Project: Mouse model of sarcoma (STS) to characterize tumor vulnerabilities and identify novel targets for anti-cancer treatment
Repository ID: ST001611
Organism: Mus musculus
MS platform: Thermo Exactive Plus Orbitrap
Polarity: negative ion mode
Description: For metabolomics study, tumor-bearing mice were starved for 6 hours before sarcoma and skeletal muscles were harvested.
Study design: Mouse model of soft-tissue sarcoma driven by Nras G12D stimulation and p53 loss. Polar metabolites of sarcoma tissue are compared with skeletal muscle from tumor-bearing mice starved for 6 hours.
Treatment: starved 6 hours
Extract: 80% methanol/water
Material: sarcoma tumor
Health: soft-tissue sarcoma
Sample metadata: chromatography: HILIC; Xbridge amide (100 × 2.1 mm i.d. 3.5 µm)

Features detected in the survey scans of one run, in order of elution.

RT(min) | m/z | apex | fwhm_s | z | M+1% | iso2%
3.59 | 255.012 | 1.6e4 | 9 | - | - | -
3.59 | 341.038 | 1.5e4 | 13 | - | - | -
3.59 | 126.031 | 1.2e4 | 32 | - | - | -
3.61 | 75.009 | 2.9e5 | 8 | - | - | -
3.61 | 199.038 | 2.3e5 | 31 | 1 | 8 | -
3.61 | 94.981 | 1.5e5 | 9 | - | - | -
3.61 | 173.082 | 8.1e4 | 14 | - | - | -
3.61 | 189.004 | 4.8e4 | 19 | - | - | -
3.61 | 265.119 | 4.6e4 | 6 | - | - | -
3.61 | 375.070 | 3.2e4 | 8 | - | - | -
3.61 | 216.088 | 3.1e4 | 17 | - | - | -
3.61 | 129.056 | 2.9e4 | 89 | - | - | -
3.61 | 215.140 | 2.4e4 | 13 | - | - | -
3.61 | 157.026 | 2.0e4 | 8 | - | - | -
3.61 | 158.082 | 2.0e4 | 13 | - | - | -
3.61 | 96.020 | 1.8e4 | 9 | - | - | -
3.61 | 335.135 | 1.7e4 | 8 | - | - | -
3.61 | 247.112 | 1.6e4 | 9 | - | - | -
3.61 | 225.088 | 1.6e4 | 14 | - | - | -
3.61 | 88.988 | 1.5e4 | 20 | - | - | -
3.61 | 308.063 | 1.4e4 | 8 | - | - | -
3.63 | 190.036 | 3.2e5 | 11 | 1 | 6 | -
3.63 | 83.014 | 3.0e5 | 21 | - | - | -
3.63 | 287.052 | 2.3e5 | 10 | 1 | 11 | -
3.63 | 328.045 | 2.3e5 | 14 | 1 | 15 | -
3.63 | 147.030 | 2.0e5 | 18 | - | - | -
3.63 | 161.046 | 1.9e5 | 20 | 1 | 5 | -
3.63 | 231.135 | 1.8e5 | 15 | 1 | 16 | -
3.63 | 111.020 | 1.8e5 | 14 | - | - | -
3.63 | 217.083 | 1.6e5 | 21 | 1 | 9 | 5
3.63 | 251.104 | 1.6e5 | 13 | 1 | 11 | -
3.63 | 351.057 | 1.4e5 | 8 | 1 | 18 | -
3.63 | 305.045 | 1.4e5 | 15 | 1 | 12 | -
3.63 | 113.024 | 1.4e5 | 15 | - | - | -
3.63 | 165.005 | 1.3e5 | 14 | - | - | -
3.63 | 88.041 | 1.2e5 | 46 | - | - | -
3.63 | 290.020 | 1.1e5 | 10 | - | - | -
3.63 | 221.093 | 1.1e5 | 10 | - | - | -
3.63 | 147.066 | 1.0e5 | 15 | - | - | -
3.63 | 143.108 | 1.0e5 | 228 | - | - | -
3.63 | 280.068 | 8.3e4 | 12 | - | - | -
3.63 | 139.026 | 7.8e4 | 9 | - | - | -
3.63 | 197.022 | 6.4e4 | 13 | - | - | -
3.63 | 302.052 | 6.2e4 | 19 | 1 | 31 | -
3.63 | 203.067 | 6.1e4 | 14 | - | - | -
3.63 | 127.004 | 6.1e4 | 9 | - | - | -
3.63 | 309.113 | 6.0e4 | 11 | - | - | -
3.63 | 315.034 | 5.7e4 | 13 | - | - | -
3.63 | 185.022 | 5.5e4 | 15 | - | - | -
3.63 | 159.030 | 4.9e4 | 21 | - | - | -
3.63 | 278.115 | 4.9e4 | 15 | - | - | -
3.63 | 151.985 | 4.7e4 | 11 | - | - | -
3.63 | 257.028 | 4.6e4 | 22 | - | - | -
3.63 | 373.039 | 4.5e4 | 11 | - | - | -
3.63 | 226.012 | 4.4e4 | 21 | - | - | -
3.63 | 322.114 | 4.4e4 | 18 | - | - | -
3.63 | 223.076 | 4.3e4 | 11 | - | - | -
3.63 | 387.034 | 4.2e4 | 6 | - | - | -
3.63 | 95.952 | 4.2e4 | 49 | - | - | -
3.63 | 291.036 | 4.0e4 | 13 | - | - | -
3.63 | 152.019 | 3.9e4 | 14 | - | - | -
3.63 | 133.051 | 3.7e4 | 13 | - | - | -
3.63 | 161.065 | 3.6e4 | 9 | - | - | -
3.63 | 367.052 | 3.5e4 | 8 | - | - | -
3.63 | 204.088 | 3.4e4 | 15 | - | - | -
3.63 | 142.051 | 3.1e4 | 18 | - | - | -
3.63 | 224.023 | 3.1e4 | 14 | - | - | -
3.63 | 200.020 | 3.0e4 | 8 | - | - | -
3.63 | 283.068 | 2.8e4 | 11 | - | - | -
3.63 | 260.023 | 2.8e4 | 14 | - | - | -
3.63 | 246.109 | 2.8e4 | 6 | - | - | -
3.63 | 372.031 | 2.7e4 | 11 | - | - | -
3.63 | 144.067 | 2.7e4 | 11 | - | - | -
3.63 | 185.013 | 2.4e4 | 11 | - | - | -
3.63 | 165.019 | 2.4e4 | 9 | - | - | -
3.63 | 138.020 | 2.4e4 | 6 | - | - | -
3.63 | 404.193 | 2.2e4 | 12 | - | - | -
3.63 | 130.014 | 2.1e4 | 8 | - | - | -
3.63 | 118.015 | 2.0e4 | 6 | - | - | -
3.63 | 149.987 | 2.0e4 | 11 | - | - | -
3.63 | 112.955 | 2.0e4 | 9 | - | - | -
3.63 | 86.000 | 2.0e4 | 5 | - | - | -
3.63 | 340.104 | 2.0e4 | 8 | - | - | -
3.63 | 132.868 | 2.0e4 | 32 | - | - | -
3.63 | 309.076 | 1.9e4 | 18 | - | - | -
3.63 | 176.057 | 1.9e4 | 11 | - | - | -
3.63 | 257.078 | 1.9e4 | 13 | - | - | -
3.63 | 329.028 | 1.8e4 | 10 | - | - | -
3.63 | 193.036 | 1.8e4 | 11 | - | - | -
3.63 | 181.012 | 1.8e4 | 21 | - | - | -
3.63 | 300.040 | 1.0e4 | 14 | - | - | -
3.63 | 102.028 | 1.0e4 | 20 | - | - | -
3.63 | 185.082 | 9.7e3 | 13 | - | - | -
3.63 | 125.900 | 8.9e3 | 9 | - | - | -
3.63 | 298.093 | 8.8e3 | 17 | - | - | -
3.63 | 324.051 | 8.7e3 | 17 | - | - | -
3.63 | 84.045 | 8.7e3 | 10 | - | - | -
3.63 | 864.539 | 8.5e3 | 12 | - | - | -
3.65 | 145.014 | 3.5e5 | 26 | - | - | -
3.65 | 187.072 | 2.1e5 | 14 | 1 | 8 | 4
3.65 | 157.123 | 1.4e5 | 158 | - | - | -
3.65 | 359.043 | 1.1e5 | 13 | - | - | -
3.65 | 98.025 | 8.3e4 | 31 | - | - | -
3.65 | 247.014 | 5.6e4 | 14 | - | - | -
3.65 | 136.033 | 4.4e4 | 10 | - | - | -
3.65 | 159.066 | 4.3e4 | 18 | - | - | -
3.65 | 88.004 | 3.6e4 | 17 | - | - | -
3.65 | 154.016 | 3.5e4 | 6 | - | - | -
3.65 | 113.991 | 2.9e4 | 24 | - | - | -
3.65 | 317.099 | 2.9e4 | 11 | - | - | -
3.65 | 171.041 | 2.9e4 | 13 | - | - | -
3.65 | 144.506 | 2.8e4 | 10 | - | - | -
3.65 | 79.957 | 2.4e4 | 26 | - | - | -
3.65 | 173.540 | 2.4e4 | 15 | - | - | -
3.65 | 327.057 | 2.1e4 | 15 | - | - | -
3.65 | 228.009 | 2.0e4 | 5 | - | - | -
3.65 | 297.047 | 1.8e4 | 19 | - | - | -
3.65 | 201.021 | 1.8e4 | 5 | - | - | -
3.65 | 129.032 | 1.7e4 | 6 | - | - | -
3.65 | 252.019 | 1.0e4 | 10 | - | - | -
3.65 | 90.031 | 9.8e3 | 5 | - | - | -
3.65 | 246.006 | 8.1e3 | 9 | - | - | -
3.67 | 175.049 | 3.4e4 | 15 | - | - | -
3.67 | 117.062 | 3.0e4 | 13 | - | - | -
3.67 | 131.024 | 2.3e4 | 27 | - | - | -
3.67 | 292.130 | 2.0e4 | 11 | - | - | -
3.67 | 126.020 | 1.9e4 | 18 | - | - | -
3.67 | 193.072 | 1.6e4 | 6 | - | - | -
3.67 | 114.020 | 1.4e4 | 24 | - | - | -
3.70 | 94.981 | 2.7e5 | 5 | - | - | -
3.70 | 173.057 | 7.5e4 | 18 | - | - | -
3.70 | 747.568 | 5.0e4 | 23 | 1 | 45 | -
3.70 | 144.030 | 3.5e4 | 22 | - | - | -
3.70 | 80.965 | 3.3e4 | 26 | - | - | -
3.70 | 375.038 | 3.0e4 | 9 | - | - | -
3.70 | 358.047 | 2.6e4 | 9 | - | - | -
3.70 | 117.029 | 2.1e4 | 13 | - | - | -
3.70 | 273.157 | 1.8e4 | 13 | - | - | -
3.70 | 289.020 | 1.4e4 | 22 | - | - | -
3.70 | 127.076 | 1.3e4 | 17 | - | - | -
3.70 | 145.062 | 7.8e3 | 8 | - | - | -
3.72 | 838.566 | 2.0e5 | 31 | 1 | 51 | -
3.72 | 201.124 | 1.4e5 | 13 | 1 | 12 | -
3.72 | 149.045 | 1.0e5 | 19 | - | - | -
3.72 | 319.048 | 4.6e4 | 11 | - | - | -
3.72 | 163.061 | 4.6e4 | 15 | - | - | -
3.72 | 78.959 | 4.3e4 | 56 | - | - | -
3.72 | 127.004 | 4.3e4 | 9 | - | - | -
3.72 | 289.037 | 3.7e4 | 23 | - | - | -
3.72 | 207.015 | 2.5e4 | 22 | - | - | -
3.72 | 274.046 | 2.2e4 | 8 | - | - | -
3.72 | 133.014 | 2.2e4 | 23 | - | - | -
3.72 | 148.040 | 1.8e4 | 45 | - | - | -
3.72 | 357.089 | 1.7e4 | 15 | - | - | -
3.72 | 106.023 | 1.6e4 | 17 | - | - | -
3.72 | 163.025 | 1.4e4 | 27 | - | - | -
3.72 | 116.992 | 1.4e4 | 19 | - | - | -
3.72 | 360.046 | 1.3e4 | 9 | - | - | -
3.72 | 117.046 | 1.3e4 | 13 | - | - | -
3.72 | 213.016 | 1.3e4 | 18 | - | - | -
3.72 | 215.104 | 1.2e4 | 19 | - | - | -
3.72 | 306.126 | 1.2e4 | 9 | - | - | -
3.74 | 119.023 | 1.8e5 | 9 | - | - | -
3.74 | 225.055 | 1.1e5 | 13 | - | - | -
3.74 | 155.046 | 6.4e4 | 14 | - | - | -
3.74 | 789.554 | 4.6e4 | 30 | - | - | -
3.74 | 281.115 | 2.3e4 | 17 | - | - | -
3.74 | 162.041 | 2.1e4 | 14 | - | - | -
3.74 | 151.061 | 2.1e4 | 15 | - | - | -
3.74 | 75.034 | 2.0e4 | 15 | - | - | -
3.74 | 249.092 | 1.6e4 | 11 | - | - | -
3.74 | 157.051 | 1.6e4 | 10 | - | - | -
3.74 | 186.077 | 1.5e4 | 8 | - | - | -
3.74 | 158.912 | 1.5e4 | 110 | - | - | -
3.74 | 148.061 | 1.4e4 | 21 | - | - | -
3.74 | 336.060 | 1.2e4 | 13 | - | - | -
3.74 | 173.046 | 1.1e4 | 22 | - | - | -
3.74 | 318.052 | 1.0e4 | 5 | - | - | -
3.76 | 87.045 | 1.2e5 | 28 | - | - | -
3.76 | 382.275 | 6.9e4 | 8 | 1 | 33 | -
3.76 | 96.970 | 5.2e4 | 71 | - | - | -
3.76 | 139.001 | 4.7e4 | 22 | - | - | -
3.76 | 342.567 | 4.0e4 | 13 | 2 | 33 | -
3.76 | 179.056 | 3.9e4 | 72 | - | - | -
3.76 | 304.034 | 3.1e4 | 15 | - | - | -
3.76 | 850.566 | 2.9e4 | 30 | 1 | 57 | -
3.76 | 244.094 | 2.5e4 | 13 | - | - | -
3.76 | 877.593 | 2.4e4 | 13 | - | - | -
3.76 | 117.056 | 1.6e4 | 36 | - | - | -
3.76 | 736.495 | 1.5e4 | 6 | - | - | -
3.76 | 160.911 | 1.5e4 | 171 | - | - | -
3.76 | 109.004 | 1.4e4 | 178 | - | - | -
3.76 | 216.099 | 1.3e4 | 13 | - | - | -
3.76 | 165.979 | 1.3e4 | 28 | - | - | -
3.76 | 86.025 | 1.3e4 | 19 | - | - | -
3.76 | 744.499 | 1.2e4 | 9 | - | - | -
3.76 | 113.061 | 1.1e4 | 9 | - | - | -
3.76 | 154.999 | 8.2e3 | 8 | - | - | -
3.78 | 144.045 | 4.1e4 | 180 | - | - | -
3.78 | 99.045 | 3.7e4 | 24 | - | - | -
